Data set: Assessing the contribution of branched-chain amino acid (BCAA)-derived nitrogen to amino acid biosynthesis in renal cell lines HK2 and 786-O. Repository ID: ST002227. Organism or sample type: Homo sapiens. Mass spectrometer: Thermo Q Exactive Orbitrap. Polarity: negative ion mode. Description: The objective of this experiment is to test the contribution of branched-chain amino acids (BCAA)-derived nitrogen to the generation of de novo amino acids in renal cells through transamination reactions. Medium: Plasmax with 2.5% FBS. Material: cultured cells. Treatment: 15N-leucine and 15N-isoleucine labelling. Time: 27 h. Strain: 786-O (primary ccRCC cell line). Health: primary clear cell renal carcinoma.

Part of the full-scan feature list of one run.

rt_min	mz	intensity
17.85	107.934	4.3e5
17.85	240.889	1.9e5
17.85	238.858	1.5e5
17.85	358.798	1.2e5
17.85	183.964	1.2e5
17.85	442.781	7.3e4
17.85	222.902	6.7e4
17.88	118.918	1.2e5
17.88	426.796	7.7e4
17.88	123.980	5.8e4
17.90	172.916	6.3e5
17.90	194.868	1.4e5
17.90	201.944	1.3e5
17.90	117.954	8.8e4
17.90	184.935	8.4e4
17.90	116.963	7.2e4
17.90	196.925	6.8e4
17.90	134.970	6.5e4
17.90	93.018	4.9e4
17.92	140.965	1.6e5
17.92	304.860	1.2e5
17.92	156.939	9.9e4
17.92	198.864	6.1e4
17.92	115.003	6.0e4
17.94	123.901	6.3e5
17.94	322.870	7.2e4
17.99	120.972	2.1e5
17.99	114.936	5.7e4
18.01	121.029	6.4e5
18.01	136.962	1.0e5
18.01	115.003	7.5e4
18.03	123.902	6.2e5
18.03	78.959	1.0e5
18.03	200.932	9.9e4
18.05	505.986	4.9e4
18.07	105.936	7.7e5
18.07	76.970	1.8e5
18.07	219.185	7.5e4
18.07	158.975	4.7e4
18.09	125.899	1.5e5
18.09	219.163	7.0e4
18.09	160.849	6.0e4
18.09	425.841	5.9e4
18.16	123.902	6.2e5
18.16	134.985	1.3e5
18.16	115.003	7.5e4
18.16	145.970	4.8e4
18.20	101.980	2.6e5
18.20	347.885	1.0e5
18.20	372.859	6.1e4
18.20	214.832	6.0e4
18.22	125.900	2.3e5
18.26	84.009	5.6e5
18.28	612.795	9.2e4
18.30	125.900	1.7e5
18.30	364.872	9.5e4
18.32	367.881	9.8e4
18.32	417.855	7.4e4
18.32	219.183	6.8e4
18.32	564.791	6.2e4
18.32	617.772	4.8e4
18.35	105.936	7.5e5
18.37	101.980	2.6e5
18.37	156.951	9.0e4
18.37	100.997	5.1e4
18.39	120.972	2.3e5
18.39	125.900	1.9e5
18.41	405.845	7.2e4
18.41	606.778	6.0e4
18.41	132.923	4.7e4
18.43	670.755	5.1e4
18.43	219.207	5.0e4
18.45	105.936	6.8e5
18.45	397.858	9.3e4
18.45	158.851	4.8e4
18.47	123.902	5.9e5
18.47	107.934	3.4e5
18.47	178.975	5.5e4
18.50	138.019	5.1e5
18.50	76.970	1.7e5
18.50	85.029	1.7e5
18.50	140.965	1.3e5
18.50	344.876	1.0e5
18.52	311.890	7.0e4
18.52	609.785	4.9e4
18.56	125.900	1.9e5
18.58	105.936	7.3e5
18.58	107.934	3.6e5
18.58	458.827	5.3e4
18.60	414.846	4.9e4
18.62	134.961	2.1e5
18.69	84.009	4.9e5
18.69	125.900	1.8e5
18.71	450.840	5.7e4
18.71	115.920	4.8e4
18.75	121.029	6.2e5
18.80	146.965	5.6e5
18.82	115.003	8.0e4
18.84	157.123	8.1e5
18.84	105.936	6.0e5
18.90	157.123	8.6e5
18.92	96.977	2.3e5
18.95	138.019	5.0e5
19.01	76.970	1.7e5
19.01	125.900	1.6e5
19.06	121.029	6.3e5
19.06	116.035	6.8e4
19.06	361.864	5.6e4
19.08	140.978	3.1e5
19.08	96.960	9.8e4
19.10	78.919	1.5e5
19.10	500.813	8.3e4
19.12	122.967	2.9e5
19.12	76.970	1.9e5
19.14	447.832	5.0e4
19.17	105.936	6.0e5
19.17	341.868	7.5e4
19.21	95.980	2.9e5
19.32	142.050	6.9e4
19.36	92.967	4.7e4
19.43	80.917	2.0e5
19.43	125.900	1.6e5
19.45	101.024	1.6e5
19.47	272.882	2.3e5
19.47	143.915	2.1e5
19.47	273.882	5.4e4
19.49	78.919	1.7e5
19.49	115.003	7.8e4
19.54	105.936	5.5e5
19.54	123.902	4.3e5
19.54	125.900	1.5e5
19.56	157.123	8.3e5
19.65	105.936	5.0e5
19.69	157.123	8.2e5
19.73	115.003	6.8e4
19.73	308.882	6.1e4
19.75	157.123	8.3e5
19.75	78.919	1.6e5
19.75	76.970	1.5e5
19.78	105.936	5.7e5
19.78	152.926	6.6e4
19.80	118.918	7.5e4
19.82	118.926	6.3e4
19.84	80.917	2.0e5
19.91	78.919	1.8e5
19.91	125.900	1.6e5
19.91	346.844	4.7e4
19.93	80.917	2.1e5
19.97	138.019	5.2e5
19.97	219.166	5.5e4
19.99	84.009	4.7e5
19.99	76.970	1.7e5
20.04	131.034	4.8e4
20.12	129.092	4.1e5
20.12	76.970	1.6e5
20.12	125.900	1.3e5
20.12	288.886	1.1e5
20.17	134.961	2.8e5
20.19	121.029	6.4e5
20.19	256.890	1.3e5
20.21	255.900	5.8e4
20.21	428.825	5.1e4
20.23	125.900	1.2e5
20.30	219.166	6.2e4
20.32	80.917	1.9e5
20.32	76.970	1.9e5
20.32	115.003	8.8e4
20.34	84.009	4.3e5
20.34	140.919	1.5e5
20.34	125.900	1.4e5
20.36	194.951	4.8e4
20.38	157.123	8.1e5
20.42	76.970	1.7e5
20.45	102.056	1.9e5
20.47	84.009	4.2e5
20.47	129.055	1.7e5
20.49	322.861	5.9e4
20.51	118.009	1.2e5
20.51	219.166	6.4e4
20.53	138.019	5.1e5
20.58	195.905	6.6e5
20.58	117.928	3.6e5
20.58	192.911	2.1e5
20.58	114.934	1.6e5
20.58	196.902	1.6e5
20.58	99.925	1.2e5
20.58	190.918	1.1e5
20.58	134.894	5.1e4
20.62	143.915	2.2e5
20.62	125.900	1.4e5
20.62	235.904	4.7e4
20.64	168.960	1.3e5
20.66	120.972	4.2e5
20.66	172.970	1.9e5
20.66	164.939	1.0e5
20.68	105.936	4.8e5
20.70	388.833	6.7e4
20.77	102.056	2.0e5
20.81	191.019	1.6e5
20.81	148.961	6.2e4
